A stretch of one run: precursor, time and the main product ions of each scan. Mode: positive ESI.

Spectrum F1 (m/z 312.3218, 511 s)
[111.1151, 106];[113.0967, 96];[149.0604, 180];[161.1301, 78];[166.0567, 69];[181.1263, 141];[275.1837, 135];[292.2060, 108];[293.1839, 76];[294.2289, 96];[312.3252, 1000]

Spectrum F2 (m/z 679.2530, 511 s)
[93.0710, 44];[99.0861, 45];[115.0763, 55];[149.1341, 46];[177.1510, 48];[185.1572, 52];[277.2173, 60];[299.2322, 45];[337.1109, 506];[338.0972, 90];[353.2664, 55];[365.1356, 1000];[366.1219, 225];[409.2412, 70];[410.2606, 59];[447.3008, 61];[564.3593, 56];[677.5731, 58]

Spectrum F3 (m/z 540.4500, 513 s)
[95.0913, 140];[156.1040, 372];[161.1223, 140];[174.1055, 206];[211.1263, 163];[215.0215, 145];[227.1283, 195];[282.2743, 180];[283.2542, 177];[286.1483, 137];[299.1516, 198];[299.3124, 128];[496.2709, 154];[522.4254, 241];[522.4619, 299];[524.4650, 201];[537.5282, 177];[540.4452, 1000]

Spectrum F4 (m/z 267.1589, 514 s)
[99.0451, 583];[208.9645, 695];[249.1387, 1000];[250.1904, 625];[251.1291, 861]

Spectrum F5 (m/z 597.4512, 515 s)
[175.1164, 49];[178.0945, 71];[197.0696, 58];[206.1692, 71];[206.1906, 54];[233.2215, 51];[279.2213, 86];[298.2502, 60];[309.2575, 59];[309.3218, 65];[375.3559, 56];[405.3162, 76];[405.3533, 50];[423.3593, 1000];[424.3633, 434];[481.3326, 57];[594.4431, 62];[595.4669, 58]

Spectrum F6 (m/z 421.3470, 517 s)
[105.0361, 440];[109.1005, 337];[124.0838, 402];[133.0766, 348];[146.9786, 413];[175.1192, 468];[180.9882, 1000];[191.1842, 343];[198.9964, 386];[205.1864, 359];[215.1812, 369];[217.1570, 739];[217.2031, 473];[237.1689, 348];[269.1725, 364];[271.2518, 468];[403.3068, 413];[406.3618, 407]

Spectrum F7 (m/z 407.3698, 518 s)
[95.0820, 132];[121.1045, 182];[135.1134, 151];[149.1350, 267];[173.1383, 177];[189.1599, 177];[201.1545, 180];[203.1843, 175];[204.1803, 265];[211.1535, 188];[215.1776, 153];[231.2179, 143];[243.1946, 135];[245.2278, 146];[365.3216, 143];[405.2551, 148];[405.3396, 204];[407.3658, 1000]

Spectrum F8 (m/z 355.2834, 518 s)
[139.1495, 918];[222.0433, 803];[240.0418, 1000];[240.0689, 689];[284.2100, 754];[308.8220, 295];[337.2311, 656];[353.1829, 607]

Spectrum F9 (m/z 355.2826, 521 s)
[97.0972, 719];[117.0705, 641];[159.1211, 906];[199.1702, 797];[222.0519, 813];[222.9050, 391];[229.1210, 625];[239.1516, 782];[295.2996, 782];[313.3015, 563];[332.3296, 344];[336.2771, 1000];[353.3044, 563];[353.3629, 735]

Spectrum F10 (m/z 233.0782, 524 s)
[210.1492, 19];[233.0797, 1000]

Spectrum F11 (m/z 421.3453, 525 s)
[95.0871, 279];[97.1058, 289];[121.0888, 300];[127.1520, 284];[147.0856, 320];[149.0131, 350];[161.0962, 320];[170.1147, 264];[173.1175, 249];[180.9894, 391];[189.1624, 233];[217.1621, 1000];[237.0532, 406];[243.1767, 310];[257.1899, 259];[365.1364, 335];[405.3310, 244];[419.3423, 325]

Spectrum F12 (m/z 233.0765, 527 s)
[232.9582, 147];[233.0441, 439];[233.0743, 1000]

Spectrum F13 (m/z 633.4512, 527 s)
[93.0707, 237];[185.0868, 123];[195.1017, 156];[203.1823, 184];[211.0836, 282];[211.0960, 277];[233.1707, 171];[249.1344, 128];[279.2121, 139];[302.2548, 134];[317.2937, 136];[381.2579, 217];[421.1826, 149];[445.3386, 199];[599.4564, 164];[616.3433, 136];[630.4987, 131];[633.4591, 1000]

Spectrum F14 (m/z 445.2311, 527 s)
[95.0695, 218];[157.0870, 190];[175.1428, 165];[231.0417, 149];[233.0925, 190];[259.0201, 250];[259.0416, 202];[261.1295, 202];[315.0956, 173];[333.1039, 190];[345.1588, 173];[352.3766, 161];[371.1314, 149];[407.2594, 194];[431.3163, 153];[443.2721, 137];[443.3193, 436];[445.2294, 1000]

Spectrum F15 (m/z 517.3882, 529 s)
[119.0928, 157];[171.1369, 180];[177.1335, 154];[178.1260, 72];[187.0618, 78];[195.1302, 239];[223.2110, 134];[233.1104, 948];[234.1740, 232];[235.1261, 190];[315.2071, 91];[319.2330, 163];[437.3255, 98];[475.2716, 183];[511.7953, 36];[515.2897, 167];[515.3812, 91];[517.3954, 1000]

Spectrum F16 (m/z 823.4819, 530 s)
[115.0759, 79];[160.1219, 84];[177.1110, 80];[226.1956, 79];[268.1016, 82];[277.2211, 77];[355.0195, 94];[447.1597, 101];[465.3448, 97];[485.3867, 83];[525.3619, 82];[665.3242, 93];[691.2820, 77];[693.3503, 108];[694.3239, 97];[821.4340, 145];[821.4680, 136];[823.4814, 1000]

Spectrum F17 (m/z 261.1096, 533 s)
[93.8724, 1000];[208.5145, 947]

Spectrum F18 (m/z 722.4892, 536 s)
[327.0675, 128];[328.0781, 75];[383.1035, 78];[383.1324, 154];[439.1613, 159];[439.1898, 206];[440.2143, 62];[495.2553, 558];[496.2673, 168];[551.3198, 177];[552.3237, 159];[607.3811, 201];[608.3773, 113];[663.4513, 1000];[664.3690, 126];[664.4446, 549];[665.4700, 156];[685.4326, 415]

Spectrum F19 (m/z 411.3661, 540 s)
[95.0868, 186];[133.0997, 237];[136.9692, 251];[147.1095, 211];[157.0984, 133];[159.1214, 183];[163.1173, 136];[175.1190, 211];[203.1488, 276];[213.1561, 237];[230.1998, 308];[272.2032, 176];[353.2909, 179];[393.3475, 276];[395.3127, 186];[395.3564, 158];[409.3395, 265];[411.3621, 1000]

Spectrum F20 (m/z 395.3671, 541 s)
[105.0692, 600];[113.1362, 589];[123.0780, 556];[125.1061, 711];[127.1532, 656];[139.1187, 678];[150.1261, 545];[173.1303, 656];[174.9806, 667];[189.1717, 745];[241.1926, 600];[249.2148, 556];[254.1703, 578];[316.3004, 1000];[322.2340, 634];[326.2678, 545];[337.1079, 534];[393.3079, 811]

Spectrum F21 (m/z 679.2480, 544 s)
[117.0916, 29];[123.1155, 30];[159.1125, 30];[264.1632, 30];[300.1786, 42];[337.0433, 46];[337.1060, 583];[338.0686, 41];[338.0992, 73];[365.1341, 1000];[366.0837, 34];[366.1384, 392];[367.0524, 30];[367.1323, 50];[383.1286, 35];[401.3034, 35];[431.7379, 31];[677.4615, 161]

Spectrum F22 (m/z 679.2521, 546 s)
[163.0805, 26];[192.7668, 23];[205.0857, 25];[231.0612, 29];[255.2171, 28];[298.2690, 24];[337.0241, 29];[337.1042, 543];[338.0662, 28];[338.0985, 39];[339.1161, 51];[363.2442, 32];[365.1324, 1000];[366.1420, 260];[495.2468, 23];[629.4564, 27];[677.3694, 37];[677.4719, 50]

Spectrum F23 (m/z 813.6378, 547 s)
[139.1135, 35];[157.1117, 35];[260.2304, 74];[283.2550, 66];[284.2740, 39];[309.2831, 38];[337.0741, 68];[337.1060, 179];[338.1060, 41];[499.2483, 36];[499.3296, 291];[500.3374, 151];[778.6106, 48];[810.6180, 43];[811.5316, 47];[811.5984, 71];[811.6371, 91];[813.6414, 1000]

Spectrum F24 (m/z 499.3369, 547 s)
[189.0962, 95];[239.2437, 68];[251.2180, 44];[267.2016, 42];[276.8016, 20];[315.2587, 46];[323.3089, 84];[340.2738, 42];[437.3184, 22];[450.3337, 52];[482.4214, 45];[484.4131, 52];[496.0609, 38];[496.4162, 34];[496.4706, 22];[496.8212, 18];[497.4138, 60];[499.3367, 1000]

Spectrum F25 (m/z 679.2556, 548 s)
[201.1660, 42];[221.1204, 46];[249.0158, 40];[251.1637, 41];[259.9417, 35];[267.1064, 44];[337.0389, 34];[337.1040, 501];[338.1065, 104];[365.1345, 1000];[365.2031, 42];[365.2337, 39];[366.0592, 49];[366.1134, 195];[366.1404, 196];[367.1143, 34];[677.4960, 48];[677.5354, 44]

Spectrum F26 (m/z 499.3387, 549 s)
[215.0684, 72];[251.1434, 55];[365.1170, 107];[410.1893, 55];[441.2354, 100];[483.3524, 76];[496.4102, 98];[497.2643, 55];[499.3365, 1000]

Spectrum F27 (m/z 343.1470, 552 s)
[105.0378, 153];[106.0356, 91];[163.0721, 1000];[164.0797, 66];[188.9669, 66];[208.1337, 115];[341.1833, 76]

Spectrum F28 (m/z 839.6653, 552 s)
[173.1191, 72];[262.2455, 75];[283.2687, 126];[284.2434, 64];[291.1714, 59];[309.2670, 100];[337.1033, 74];[379.1747, 68];[389.2364, 62];[395.1132, 70];[447.2953, 75];[447.3314, 60];[525.3523, 112];[807.9903, 58];[836.5355, 111];[836.6954, 63];[837.6359, 62];[839.6557, 1000]

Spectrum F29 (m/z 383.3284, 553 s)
[97.1006, 214];[123.1204, 127];[213.1564, 123];[240.1956, 188];[247.2424, 260];[327.0846, 159];[339.3357, 172];[365.3261, 149];[381.1289, 62];[383.3335, 1000]

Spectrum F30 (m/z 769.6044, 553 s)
[117.0978, 29];[121.0933, 25];[157.1141, 30];[159.1318, 41];[175.0994, 26];[175.1326, 24];[184.0573, 33];[227.1201, 24];[243.1752, 25];[283.2620, 27];[284.2573, 39];[291.1999, 27];[447.2962, 24];[737.4288, 25];[766.6062, 34];[767.5330, 67];[767.5981, 188];[769.6134, 1000]

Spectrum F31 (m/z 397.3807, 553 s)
[97.0984, 231];[114.1364, 218];[131.0721, 385];[137.0642, 273];[159.1141, 261];[161.1227, 329];[173.1337, 256];[189.1598, 239];[201.0927, 218];[205.1958, 239];[221.2460, 218];[314.2843, 308];[337.0989, 286];[354.3630, 457];[395.2447, 393];[395.3230, 269];[395.3524, 1000];[397.3843, 658]

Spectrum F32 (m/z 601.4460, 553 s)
[158.1048, 184];[171.0990, 191];[269.1930, 181];[317.1318, 240];[317.1714, 736];[319.1778, 253];[319.1965, 358];[319.2259, 188];[333.1420, 181];[365.1338, 236];[366.0588, 212];[372.3049, 188];[398.3946, 198];[411.3527, 944];[412.3059, 274];[412.3463, 375];[412.3706, 354];[601.4437, 1000]

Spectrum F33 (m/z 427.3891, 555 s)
[95.0840, 219];[107.0874, 188];[135.1111, 140];[145.0982, 146];[147.1201, 268];[159.1204, 184];[189.1552, 160];[193.1880, 160];[219.2017, 217];[271.2438, 164];[365.1305, 188];[390.3145, 129];[402.2356, 124];[407.3915, 129];[409.3802, 242];[425.3524, 291];[425.3874, 268];[427.3838, 1000]

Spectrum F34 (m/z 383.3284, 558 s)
[97.0957, 575];[151.1120, 588];[177.1643, 388];[185.1360, 600];[199.1413, 687];[213.1679, 650];[261.2430, 813];[326.7188, 388];[338.3463, 588];[381.1294, 1000];[381.3343, 437]

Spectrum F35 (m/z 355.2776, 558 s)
[222.0336, 819];[231.2162, 1000];[240.0446, 746];[335.3259, 455]

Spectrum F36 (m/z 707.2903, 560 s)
[99.0773, 86];[101.0987, 109];[117.0910, 248];[125.1322, 52];[175.1319, 257];[233.1515, 85];[233.1786, 88];[239.1407, 49];[255.1517, 47];[283.2655, 101];[365.0661, 144];[365.1366, 1000];[366.1341, 196];[367.1345, 53];[394.3364, 51];[658.4861, 50];[690.6406, 54];[705.5372, 60]

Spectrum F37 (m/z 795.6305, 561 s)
[113.0697, 33];[151.1177, 36];[221.1208, 33];[227.2008, 134];[228.1851, 34];[258.1421, 34];[284.2694, 82];[309.2635, 53];[309.2919, 43];[311.2929, 34];[319.2107, 36];[366.1197, 33];[367.2477, 34];[407.2740, 41];[543.4152, 40];[563.4719, 33];[792.7092, 54];[795.6324, 1000]

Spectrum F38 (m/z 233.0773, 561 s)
[232.0812, 17];[232.1722, 86];[233.0230, 148];[233.0772, 1000];[233.1187, 57];[233.1614, 83]

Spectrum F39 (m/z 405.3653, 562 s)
[107.0696, 700];[127.0802, 400];[139.0731, 438];[163.0776, 725];[181.0996, 475];[181.1245, 1000];[195.1006, 438];[209.1583, 450];[273.1645, 475];[293.2642, 313];[323.2441, 513];[337.0975, 900];[370.2306, 363];[382.2546, 400];[401.4806, 475];[402.7450, 238];[403.3280, 550]

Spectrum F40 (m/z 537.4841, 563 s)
[81.0744, 573];[123.1161, 663];[124.1257, 955];[133.1060, 1000];[137.1418, 798];[139.1149, 786];[141.1339, 932];[143.1146, 741];[151.1164, 640];[180.1787, 708];[181.1577, 775];[205.1584, 685];[221.2222, 708];[246.2375, 944];[255.0536, 607];[263.2433, 753];[279.2260, 708];[301.2372, 573]

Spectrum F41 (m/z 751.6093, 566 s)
[113.1337, 42];[118.0917, 47];[227.1974, 269];[241.1646, 44];[263.2282, 43];[280.2375, 47];[283.2531, 48];[310.2928, 61];[414.2523, 49];[457.3208, 42];[465.3436, 47];[561.3568, 56];[732.5537, 46];[748.5275, 49];[748.5782, 62];[749.5864, 45];[749.6234, 76];[751.6041, 1000]

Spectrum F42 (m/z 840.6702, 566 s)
[117.0895, 189];[164.1516, 78];[227.2054, 204];[260.2408, 97];[296.2336, 98];[311.2832, 103];[331.2784, 88];[337.0666, 77];[338.0912, 120];[371.2305, 81];[397.3122, 81];[423.2184, 90];[680.6219, 98];[681.6373, 103];[769.5195, 88];[819.4026, 80];[837.6600, 105];[840.6600, 1000]

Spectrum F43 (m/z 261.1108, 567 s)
[261.0702, 237];[261.1079, 1000];[261.4716, 32]

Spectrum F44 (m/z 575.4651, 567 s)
[93.0690, 317];[189.0826, 317];[226.2569, 324];[261.1733, 302];[264.2176, 309];[282.2499, 317];[298.2493, 331];[303.0722, 403];[317.2039, 302];[319.2308, 1000];[320.2233, 324];[337.1047, 971];[338.1120, 417];[339.2247, 410];[365.1205, 302];[365.1458, 425];[506.3233, 410];[573.4576, 425]

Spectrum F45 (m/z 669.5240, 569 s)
[118.0847, 91];[165.0693, 85];[283.1239, 70];[323.2675, 111];[325.2207, 113];[327.2174, 66];[337.0537, 66];[361.2223, 65];[365.0526, 69];[366.1365, 66];[381.3230, 81];[439.3916, 91];[441.1961, 76];[445.3964, 102];[666.4982, 69];[667.5302, 172];[667.5775, 148];[669.5173, 1000]

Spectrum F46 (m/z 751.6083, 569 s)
[175.1304, 53];[199.1545, 30];[223.2021, 24];[227.1965, 45];[228.2029, 45];[269.2603, 27];[272.2748, 26];[283.2488, 37];[283.2617, 33];[335.2579, 26];[398.3526, 24];[409.3680, 27];[467.3077, 27];[510.3843, 25];[693.5968, 25];[749.5244, 27];[749.6479, 31];[751.6060, 1000]

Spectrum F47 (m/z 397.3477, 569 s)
[83.0610, 461];[91.8959, 419];[105.0624, 658];[159.1181, 444];[163.1510, 504];[177.1406, 274];[177.1618, 265];[183.1258, 342];[211.1360, 427];[233.2251, 291];[259.2521, 359];[269.2498, 496];[301.2738, 461];[330.3113, 461];[337.1064, 1000];[338.0909, 368];[395.3150, 444];[395.3597, 820]

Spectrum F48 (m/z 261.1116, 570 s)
[254.5339, 60];[261.1108, 1000]

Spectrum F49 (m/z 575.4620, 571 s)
[97.0895, 112];[161.0488, 98];[261.0233, 86];[269.2542, 115];[295.1986, 127];[319.2153, 247];[337.0823, 86];[338.1060, 70];[365.0832, 72];[365.1536, 80];[367.1258, 117];[395.3672, 67];[413.3778, 84];[420.3739, 139];[482.3733, 68];[573.4417, 137];[573.4911, 86];[575.4576, 1000]

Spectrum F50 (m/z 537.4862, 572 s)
[85.0953, 149];[95.0920, 136];[109.0720, 156];[153.1174, 139];[251.1989, 164];[262.2536, 1000];[263.2556, 491];[279.2318, 141];[365.1279, 154];[381.8181, 156];[489.7949, 233];[491.8054, 144];[518.4331, 211];[518.4814, 876];[519.4357, 318];[519.5015, 323];[520.4598, 136];[537.4805, 965]

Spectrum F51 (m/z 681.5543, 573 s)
[101.0608, 22];[161.0966, 25];[177.1242, 17];[237.1565, 19];[284.2721, 38];[337.1028, 115];[338.1081, 69];[344.2413, 19];[365.1335, 580];[366.1210, 81];[367.1244, 19];[368.1381, 25];[401.1957, 18];[411.3869, 18];[633.4233, 18];[678.6169, 17];[679.5359, 51];[681.5627, 1000]

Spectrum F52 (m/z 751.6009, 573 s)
[117.0930, 38];[149.1122, 41];[248.2446, 25];[257.1888, 43];[275.1700, 24];[283.2649, 36];[309.2827, 33];[325.3109, 29];[351.2124, 27];[367.2060, 33];[397.3821, 33];[445.2637, 31];[446.2132, 25];[499.3073, 28];[691.5454, 25];[748.6704, 49];[749.6239, 33];[751.6051, 1000]

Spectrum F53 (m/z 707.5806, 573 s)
[100.0858, 82];[101.0962, 124];[115.0777, 85];[117.0922, 107];[137.1098, 76];[175.1367, 150];[243.1669, 77];[251.1633, 84];[283.2422, 133];[284.2623, 163];[337.1260, 115];[365.1271, 863];[366.1129, 153];[366.1404, 198];[411.3583, 90];[705.5528, 76];[705.5911, 113];[707.5811, 1000]

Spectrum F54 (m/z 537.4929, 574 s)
[262.2531, 1000];[263.2592, 202];[264.2559, 193];[277.1824, 210];[280.2609, 412];[291.2134, 271];[302.8083, 197];[308.8132, 197];[408.7709, 262];[489.8162, 356];[497.3592, 236];[499.1031, 197];[500.4841, 262];[517.3828, 245];[518.4741, 571];[519.4949, 215];[533.8976, 262];[537.4928, 837]

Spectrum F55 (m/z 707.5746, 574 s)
[117.0834, 62];[133.0846, 130];[175.1324, 66];[197.1107, 97];[227.1491, 77];[227.2015, 290];[233.1728, 145];[365.1369, 1000];[366.1318, 158];[397.3862, 66];[425.3146, 81];[563.3654, 64];[669.5120, 58];[690.0592, 59];[705.5439, 70];[705.5776, 76];[705.6002, 77];[707.5850, 927]

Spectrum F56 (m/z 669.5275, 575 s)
[111.1210, 59];[121.0655, 77];[203.1315, 62];[221.1357, 75];[257.1817, 74];[278.1995, 54];[295.1404, 49];[304.1412, 58];[325.1977, 60];[365.1306, 139];[479.3067, 48];[632.5671, 68];[652.5953, 50];[653.5535, 49];[667.5093, 84];[667.5518, 79];[667.6006, 61];[669.5236, 1000]

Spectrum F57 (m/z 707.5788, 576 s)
[115.0585, 58];[117.0939, 111];[175.1272, 51];[200.0088, 46];[227.1956, 102];[228.2068, 47];[233.1755, 48];[279.2257, 48];[283.2610, 80];[284.2728, 59];[310.2758, 49];[365.1335, 893];[366.1323, 227];[380.2671, 50];[397.3726, 66];[411.3657, 59];[460.2572, 50];[707.5701, 1000]

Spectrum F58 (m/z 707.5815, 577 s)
[81.0707, 37];[99.0745, 37];[127.1020, 51];[163.1443, 44];[175.1250, 43];[203.1861, 37];[217.1985, 34];[227.1850, 53];[233.1846, 47];[310.2943, 43];[365.0031, 37];[365.1320, 538];[366.1448, 113];[447.2831, 37];[704.5523, 41];[705.5471, 96];[705.5999, 55];[707.5723, 1000]

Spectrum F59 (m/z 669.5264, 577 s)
[171.0819, 92];[195.8900, 130];[219.1126, 133];[227.1939, 214];[337.0860, 86];[365.1046, 156];[369.2409, 96];[389.2499, 84];[397.3200, 75];[411.3554, 105];[440.2103, 105];[505.3481, 83];[608.3819, 99];[651.5522, 101];[666.4877, 86];[667.5015, 261];[667.5539, 195];[669.5261, 1000]

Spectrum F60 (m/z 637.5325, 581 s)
[155.0989, 57];[156.9794, 53];[205.1987, 43];[211.0934, 40];[226.9778, 54];[247.1219, 37];[283.2553, 42];[325.1911, 95];[337.0993, 47];[338.1180, 39];[600.5578, 57];[618.5711, 40];[633.8192, 44];[634.4527, 49];[635.4336, 44];[635.4866, 38];[635.5215, 72];[637.5381, 1000]

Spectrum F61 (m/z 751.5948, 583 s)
[109.1044, 38];[113.0921, 33];[117.0832, 34];[185.0750, 35];[249.0687, 36];[262.2505, 53];[284.2300, 36];[311.2927, 43];[337.1043, 48];[338.1016, 38];[574.5437, 59];[592.5692, 41];[736.6092, 44];[737.6038, 34];[748.5172, 37];[748.6467, 39];[749.5395, 34];[751.6033, 1000]

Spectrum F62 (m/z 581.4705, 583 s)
[83.0687, 167];[125.0930, 120];[245.2133, 167];[250.2528, 147];[262.1827, 120];[262.2267, 397];[262.2550, 678];[280.2683, 243];[281.2314, 172];[472.4647, 167];[544.4440, 203];[544.5212, 172];[562.5175, 845];[563.4876, 120];[563.5061, 177];[579.4318, 117];[579.4780, 262];[581.4769, 1000]

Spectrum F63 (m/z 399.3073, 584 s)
[112.0256, 129];[178.1705, 124];[181.0983, 127];[217.2065, 99];[233.0656, 169];[261.2548, 99];[300.0958, 109];[336.9932, 94];[369.1269, 127];[397.2817, 122];[397.3163, 69];[397.3474, 119];[399.3099, 1000]

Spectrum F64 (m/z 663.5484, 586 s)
[133.0951, 116];[169.1042, 131];[191.0918, 87];[256.2292, 74];[284.2597, 90];[297.3219, 75];[309.2874, 72];[325.2440, 84];[337.1166, 79];[344.1945, 74];[352.1241, 105];[365.1420, 87];[417.3952, 84];[422.3492, 72];[465.3322, 75];[660.4947, 74];[661.5089, 149];[663.5582, 1000]

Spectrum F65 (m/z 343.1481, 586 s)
[105.0179, 190];[105.0328, 122];[163.0243, 208];[163.0771, 1000];[163.1754, 54];[164.0811, 224];[179.0990, 180];[226.0460, 150];[340.9707, 61];[341.0640, 235];[341.2609, 187]

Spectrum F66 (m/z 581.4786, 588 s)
[177.1665, 1000];[263.2453, 762];[300.2772, 619];[303.2605, 603];[337.1045, 317];[338.4102, 317];[396.4275, 349];[411.8997, 539];[423.3465, 539];[562.4784, 587];[566.4589, 841];[579.4226, 206];[579.4769, 936]

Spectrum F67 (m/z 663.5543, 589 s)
[166.1645, 38];[185.1170, 26];[241.0499, 26];[249.1414, 28];[283.2515, 39];[310.2792, 47];[325.2154, 39];[333.2332, 28];[351.1116, 36];[364.2172, 28];[401.2804, 28];[439.2196, 31];[466.8883, 48];[493.4659, 38];[495.2805, 29];[619.5574, 28];[661.4906, 44];[663.5562, 1000]

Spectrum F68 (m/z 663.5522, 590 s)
[80.9524, 32];[239.1425, 24];[261.1116, 24];[284.2502, 53];[303.2760, 36];[337.0995, 33];[349.9644, 27];[351.1542, 25];[365.0999, 36];[396.0347, 23];[397.1246, 29];[453.3908, 22];[509.3444, 31];[569.4811, 27];[644.6129, 21];[646.5931, 30];[660.4555, 24];[663.5547, 1000]

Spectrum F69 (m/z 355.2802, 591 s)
[105.0416, 1000];[222.0536, 524]

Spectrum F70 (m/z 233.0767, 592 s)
[85.1214, 18];[176.0769, 17];[190.8935, 38];[233.0790, 1000]

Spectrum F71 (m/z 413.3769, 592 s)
[97.0317, 457];[109.0680, 1000];[151.1648, 349];[159.1128, 268];[163.1108, 262];[175.1454, 617];[177.1081, 275];[191.1654, 282];[203.1176, 389];[241.1922, 503];[243.2017, 389];[257.1888, 436];[259.1950, 483];[269.2255, 268];[354.3293, 302];[395.3685, 329];[410.9690, 295];[411.3478, 463]

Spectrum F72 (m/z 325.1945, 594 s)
[158.9088, 149];[158.9585, 109];[251.0614, 144];[261.8821, 30];[267.1696, 144];[279.9134, 149];[323.1395, 133];[325.1967, 1000]

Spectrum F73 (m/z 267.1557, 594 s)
[249.1545, 183];[267.1542, 1000]

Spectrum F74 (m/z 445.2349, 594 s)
[107.9684, 556];[177.1440, 545];[216.1736, 375];[233.0844, 568];[241.0005, 443];[278.2463, 273];[281.1450, 545];[315.1834, 738];[316.0801, 239];[333.1119, 1000];[333.2867, 125];[389.0995, 432];[389.1814, 556];[443.3220, 841];[443.3835, 648]

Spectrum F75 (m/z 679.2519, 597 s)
[152.1654, 36];[226.9538, 32];[243.1071, 51];[288.9021, 30];[336.9435, 34];[337.1017, 721];[338.0400, 32];[338.1042, 130];[365.0522, 32];[365.1355, 1000];[366.1473, 304];[367.0943, 29];[367.1494, 85];[404.9032, 34];[406.1732, 33];[409.8665, 39];[476.8404, 34];[677.6122, 50]

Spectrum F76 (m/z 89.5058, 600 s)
[77.9909, 49];[82.9160, 43];[87.0055, 1000];[87.0270, 16];[87.9965, 95]

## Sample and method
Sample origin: Homo sapiens
Acquired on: maXis
Preparation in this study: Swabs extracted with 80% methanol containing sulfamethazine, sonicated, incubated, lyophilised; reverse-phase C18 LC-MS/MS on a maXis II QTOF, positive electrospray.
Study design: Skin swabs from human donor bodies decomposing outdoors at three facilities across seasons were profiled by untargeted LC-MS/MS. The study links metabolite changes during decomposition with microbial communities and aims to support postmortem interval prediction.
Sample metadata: material: skin swab; extract: 80% methanol; clinical group: deceased; method: reverse phase C18, positive ESI, maXis II; treatment: decomposition of donor body outdoors
Study: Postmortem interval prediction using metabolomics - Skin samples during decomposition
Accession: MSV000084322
